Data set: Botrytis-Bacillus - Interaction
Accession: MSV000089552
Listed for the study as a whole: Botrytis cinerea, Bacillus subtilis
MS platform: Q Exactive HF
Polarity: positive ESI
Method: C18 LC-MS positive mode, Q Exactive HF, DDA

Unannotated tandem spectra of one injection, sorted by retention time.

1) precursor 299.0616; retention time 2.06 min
185.0702 4
211.0865 13
218.9081 13
223.0865 34
249.1026 12
267.1124 100
283.0313 10
285.0292 4
299.0616 48

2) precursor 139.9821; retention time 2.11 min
74.0970 4
80.9455 22
98.9556 7
116.9662 100
139.9822 51

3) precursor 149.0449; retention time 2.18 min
65.0393 18
73.0474 55
75.0267 31
91.0580 100
93.0373 63
115.9703 19
121.0285 35
121.0390 13
121.0657 9
149.0446 77

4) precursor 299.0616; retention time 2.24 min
91.0575 5
185.0705 4
211.0865 7
223.0867 24
249.1006 11
266.9970 5
267.1127 100
283.0292 17
285.0293 10
299.0621 71

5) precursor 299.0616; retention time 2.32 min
185.0712 5
211.0868 8
223.0865 32
249.1019 10
267.1125 100
299.0615 12

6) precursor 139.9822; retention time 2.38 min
74.0968 13
80.9455 20
98.9563 7
116.9660 100
139.9823 47

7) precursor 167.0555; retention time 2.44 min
56.9656 37
79.0548 58
81.0701 36
107.0858 59
116.9662 31
121.0660 33
121.1012 36
149.0465 32
149.0596 35
167.0557 100

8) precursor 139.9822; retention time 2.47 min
57.9357 4
74.0969 9
80.9456 22
94.0653 5
98.9561 5
116.9659 100
139.9823 48

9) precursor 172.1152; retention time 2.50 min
61.0111 12
75.0267 39
79.0216 12
93.0371 100
107.0525 8
121.0682 84
139.0784 5
144.0822 5
149.0993 19

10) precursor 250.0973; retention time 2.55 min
113.0597 3
150.0914 3
160.0752 4
204.1017 5
206.0818 15
207.0846 14
208.0864 76
232.0966 7
250.0973 100

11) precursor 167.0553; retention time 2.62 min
67.0545 37
93.0702 55
107.0859 67
121.0652 60
121.1016 53
167.0553 100

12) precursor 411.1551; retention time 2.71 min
137.0595 7
185.0706 19
213.0658 100
223.8291 11

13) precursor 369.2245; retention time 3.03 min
99.1270 5
167.0553 12
299.0627 8
369.2246 100

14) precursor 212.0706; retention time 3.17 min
129.0700 16
156.0807 100
184.0757 34
212.0704 12

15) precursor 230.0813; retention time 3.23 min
129.0700 10
156.0808 100
184.0757 59
212.0706 33

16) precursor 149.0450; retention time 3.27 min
73.0474 46
75.0270 31
78.0376 33
91.0582 100
93.0373 59
93.0706 17
102.0377 16
115.9702 20
121.0283 55
149.0447 50

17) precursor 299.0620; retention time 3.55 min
69.0703 38
119.0856 42
169.0596 35
181.0127 100
234.0360 37
281.1282 38
283.0290 74
285.0269 53
292.2838 38

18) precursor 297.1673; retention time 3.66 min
73.0475 2
86.0967 7
91.0579 3
167.9756 2
222.9848 5
225.0413 4
235.1651 3
253.1765 2
266.9995 7
281.0520 2
283.0306 15
297.1667 100

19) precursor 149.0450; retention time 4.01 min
65.0393 18
67.0557 11
73.0474 39
75.0267 22
79.9493 12
91.0579 100
93.0368 38
93.0705 20
115.9701 20
121.0286 45
121.0393 21
149.0447 45

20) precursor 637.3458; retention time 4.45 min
56.9042 5
70.0655 7
204.1005 6
220.8572 29
274.1093 5
303.3447 8
340.1884 7
364.1716 10
412.2444 11
414.2215 22
456.2332 20
545.2808 17
552.5020 6
593.3541 7
619.3307 19
637.3464 100

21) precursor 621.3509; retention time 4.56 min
69.0375 4
82.0833 4
132.0422 4
138.0518 4
172.0728 5
196.9201 3
204.0995 7
267.1360 4
289.1655 10
396.2499 10
398.2300 71
422.2282 4
440.2401 8
501.5445 3
592.5112 4
603.3349 12
621.3485 100

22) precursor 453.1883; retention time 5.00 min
75.0188 3
107.0855 7
135.0798 6
218.2608 27
303.3381 4
319.1124 3
323.1746 7
335.9568 3
453.1859 100

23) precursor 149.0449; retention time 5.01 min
73.0474 28
75.0267 35
91.0577 100
93.0369 40
96.0859 11
121.0286 59
149.0449 71

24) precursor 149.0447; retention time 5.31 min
65.0393 28
73.0473 32
75.0267 22
91.0579 100
93.0369 42
107.1446 10
121.0288 57
121.0379 13
139.9449 11
149.0448 50

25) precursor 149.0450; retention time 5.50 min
65.0390 27
73.0471 41
75.0266 17
91.0579 100
93.0367 41
121.0288 80
121.0380 16
121.0643 11
149.0448 45

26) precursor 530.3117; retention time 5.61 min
57.0706 11
74.0970 100
119.0858 30

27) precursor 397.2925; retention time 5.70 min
83.0494 13
169.0163 4
182.1904 100
397.2928 51

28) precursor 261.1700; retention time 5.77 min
151.0241 15
153.0033 9
155.0190 23
156.9983 7
167.0554 18
169.0346 98
171.0138 71
172.9933 5
177.0762 4
179.0554 10
181.0710 14
183.0504 19
185.0297 5
195.0867 29
197.0659 100
199.0452 49
205.1074 4
207.0867 9
209.1023 24
211.0814 5
223.1179 49
225.0971 86
227.0765 26
233.1382 4
235.1179 5
237.1335 21
251.1491 59
253.1283 35

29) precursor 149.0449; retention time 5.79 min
65.0392 20
73.0474 30
77.0069 13
91.0580 100
93.0370 52
121.0291 67
121.0381 16
149.0454 40

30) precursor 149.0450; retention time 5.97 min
65.0392 22
73.0473 21
75.0265 21
81.9857 14
91.0579 100
93.0375 27
121.0296 84
121.0391 29
149.0451 48
